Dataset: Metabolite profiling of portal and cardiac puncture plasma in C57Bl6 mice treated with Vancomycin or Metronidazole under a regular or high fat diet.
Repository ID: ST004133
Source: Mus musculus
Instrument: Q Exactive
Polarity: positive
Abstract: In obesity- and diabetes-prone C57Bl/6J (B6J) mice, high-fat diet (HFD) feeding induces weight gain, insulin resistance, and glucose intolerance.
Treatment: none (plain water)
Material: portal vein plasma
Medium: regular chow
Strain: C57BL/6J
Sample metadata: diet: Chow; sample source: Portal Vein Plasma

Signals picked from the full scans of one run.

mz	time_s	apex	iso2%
638.142	492	6.6e5	-
660.124	492	2.9e5	-
293.143	492	2.6e5	-
272.206	492	1.9e5	-
244.585	492	7.9e5	-
347.061	492	2.0e5	-
129.065	492	2.0e5	-
241.078	492	1.9e5	-
70.065	493	2.0e6	-
116.065	493	4.0e5	-
116.065	493	3.9e5	-
102.054	493	2.9e5	-
248.168	493	2.1e5	-
144.065	493	1.8e5	-
191.039	493	1.3e6	-
148.081	493	4.2e5	-
152.031	493	2.7e6	-
488.164	493	9.1e5	7
207.013	493	3.3e5	-
170.055	493	3.2e5	-
161.091	493	1.3e6	-
167.021	493	6.4e5	-
315.125	493	5.8e5	-
183.073	493	1.8e5	-
132.101	494	8.7e5	-
168.005	494	2.2e5	-
337.107	494	2.2e5	-
203.138	494	6.1e5	-
391.281	494	2.7e5	-
138.052	494	2.4e5	-
247.165	494	1.1e6	-
114.091	494	2.0e5	-
173.091	494	1.1e6	-
461.069	494	4.8e5	-
86.096	494	2.0e5	-
231.132	494	1.8e5	-
124.086	495	1.9e5	-
160.033	495	3.0e5	-
114.066	495	2.1e5	-
240.100	495	2.0e6	-
121.064	496	3.5e5	-
138.052	496	3.0e5	-
465.282	496	1.8e5	-
360.135	496	7.2e5	-
146.117	496	4.3e5	-
172.058	496	2.1e5	-
220.018	496	1.4e6	-
518.314	496	9.7e5	-
210.057	496	9.1e5	-
301.119	496	5.2e5	-
151.095	496	4.2e5	-
187.057	496	2.6e5	-
276.178	496	2.3e5	-
227.083	497	8.2e5	-
512.332	497	5.6e5	-
222.015	497	5.4e5	-
121.064	497	4.7e5	-
531.057	497	3.0e5	-
202.052	497	2.5e5	-
169.031	497	2.7e6	4
217.128	497	1.4e6	-
218.047	497	2.7e5	-
230.021	497	2.6e5	-
168.047	497	2.6e5	-
371.106	497	2.2e5	-
191.101	497	5.9e5	-
130.085	497	4.5e5	-
174.148	498	1.9e5	-
117.101	498	2.3e5	-
141.958	499	7.8e5	-
230.094	499	2.6e5	-
104.113	499	5.4e5	-
148.113	499	2.7e5	-
392.255	499	6.3e5	-
190.106	499	3.4e5	-
199.156	500	5.0e5	-
207.205	500	8.2e5	-
100.075	500	2.3e5	-
243.181	501	1.1e6	36
531.321	501	1.8e5	-
148.059	501	2.3e5	-
365.114	502	8.2e5	-
100.111	502	2.1e5	-
116.106	502	1.8e5	-
90.976	503	2.7e5	-
540.327	504	1.3e6	-
385.289	504	5.6e5	-
173.077	504	2.1e5	-
276.142	504	1.2e6	-
357.294	504	5.7e5	-
297.142	504	3.2e5	-
161.129	504	2.3e5	-
123.080	505	2.5e5	-
196.153	505	1.9e5	-
186.980	505	1.5e6	-
133.073	505	2.0e6	-
185.988	505	2.1e5	-
143.958	506	6.8e5	-
141.982	506	2.8e5	-
152.021	506	2.5e5	-
